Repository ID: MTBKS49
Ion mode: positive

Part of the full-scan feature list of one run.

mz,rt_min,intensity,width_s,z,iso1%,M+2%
441.030,4.85,7.0e1,4,-,-,-
530.258,4.85,6.1e1,4,-,-,-
825.330,4.85,1.2e2,5,1,53,-
350.117,4.85,1.1e2,2,-,-,-
501.263,4.85,9.8e1,3,-,-,-
496.243,4.85,6.3e1,3,-,-,-
497.252,4.85,5.5e1,3,-,-,-
187.982,4.85,5.3e1,7,-,-,-
297.082,4.86,4.4e1,10,-,-,-
763.173,4.87,6.7e1,4,-,-,-
538.838,4.87,5.6e1,7,-,-,-
423.083,4.87,5.2e1,3,-,-,-
140.997,4.88,6.8e1,9,-,-,-
303.050,4.88,4.6e1,3,-,-,-
183.194,4.90,1.8e2,4,-,-,-
209.067,4.90,5.5e1,4,-,-,-
395.012,4.91,1.8e2,3,-,-,-
436.017,4.91,1.7e2,3,1,30,-
730.089,4.91,1.4e2,3,1,49,-
531.035,4.91,1.2e2,2,-,-,-
339.070,4.91,1.1e2,4,-,-,-
431.032,4.91,8.4e1,5,-,-,-
401.001,4.91,8.1e1,3,-,-,-
734.084,4.91,7.2e1,3,-,-,-
862.969,4.91,4.4e1,2,-,-,-
401.007,4.92,8.0e1,5,-,-,-
748.103,4.92,6.2e1,3,-,-,-
691.200,4.92,4.8e1,2,-,-,-
571.028,4.93,9.8e1,3,-,-,-
751.068,4.93,7.4e1,4,-,-,-
746.134,4.93,6.6e1,3,-,-,-
180.033,4.94,2.0e2,4,-,-,-
179.040,4.94,1.8e2,4,-,-,-
200.019,4.94,1.4e2,3,-,-,-
583.068,4.94,8.7e1,2,-,-,-
163.950,4.94,8.4e1,4,-,-,-
499.981,4.94,7.5e1,2,-,-,-
146.998,4.94,5.5e1,4,-,-,-
500.965,4.94,5.4e1,2,-,-,-
118.070,4.94,4.9e1,3,-,-,-
573.039,4.94,4.9e1,3,-,-,-
318.963,4.94,4.8e1,4,-,-,-
253.966,4.94,4.7e1,3,-,-,-
191.084,4.94,4.7e1,3,-,-,-
285.938,4.94,4.6e1,4,-,-,-
161.954,4.95,1.7e2,4,-,-,-
119.054,4.95,1.6e2,4,-,-,-
456.995,4.95,1.4e2,2,-,-,-
446.964,4.95,9.4e1,3,-,-,-
322.957,4.95,9.3e1,4,-,-,-
137.993,4.95,8.9e1,4,-,-,-
277.962,4.95,7.5e1,4,-,-,-
207.990,4.95,6.6e1,3,-,-,-
236.963,4.95,5.2e1,3,-,-,-
237.968,4.95,5.2e1,2,-,-,-
283.945,4.96,6.3e1,5,-,-,-
277.963,4.96,4.7e1,4,-,-,-
100.958,4.96,4.3e1,6,-,-,-
138.984,4.96,1.3e2,7,-,-,-
147.935,4.98,5.9e1,9,-,-,-
287.056,4.99,2.1e2,3,-,-,-
898.371,4.99,1.6e2,4,1,60,-
476.134,4.99,4.3e1,4,2,69,-
558.664,5.00,1.7e2,3,2,74,-
561.212,5.00,7.6e1,3,-,-,-
469.130,5.00,6.7e1,4,-,-,-
543.205,5.00,6.4e1,4,-,-,-
1063.421,5.00,6.2e1,4,-,-,-
341.141,5.00,6.1e1,4,-,-,-
193.049,5.00,5.3e1,3,-,-,-
477.643,5.00,4.8e1,4,-,-,-
544.268,5.01,1.8e2,3,-,-,-
560.158,5.01,5.5e1,5,2,71,-
178.992,5.01,5.1e1,23,-,-,-
530.248,5.01,4.7e1,5,-,-,-
355.119,5.03,1.4e2,6,1,25,-
563.077,5.03,9.7e1,6,-,-,-
325.107,5.03,5.8e1,4,-,-,-
441.175,5.04,4.5e1,3,-,-,-
303.050,5.05,2.1e2,4,1,18,-
515.069,5.06,2.2e2,3,1,23,51
476.040,5.06,1.4e2,3,1,35,-
191.145,5.07,4.9e1,4,-,-,-
182.083,5.07,8.4e1,3,-,-,-
394.078,5.07,4.9e1,4,-,-,-
133.976,5.07,4.6e1,24,-,-,-
898.364,5.09,6.0e1,6,-,-,-
350.119,5.10,9.1e1,3,-,-,-
203.112,5.10,7.4e1,4,-,-,-
801.230,5.10,7.1e1,4,-,-,-
393.070,5.12,4.6e1,5,-,-,-
128.954,5.12,4.3e1,23,-,-,-
147.937,5.13,7.1e1,5,-,-,-
139.989,5.13,6.9e1,26,-,-,-
140.994,5.15,9.7e1,15,-,-,-
652.278,5.15,5.7e1,3,-,-,-
114.960,5.15,5.0e1,14,-,-,-
142.991,5.15,4.7e1,16,-,-,-
500.202,5.16,6.1e1,4,-,-,-
595.171,5.16,4.4e1,10,-,-,-
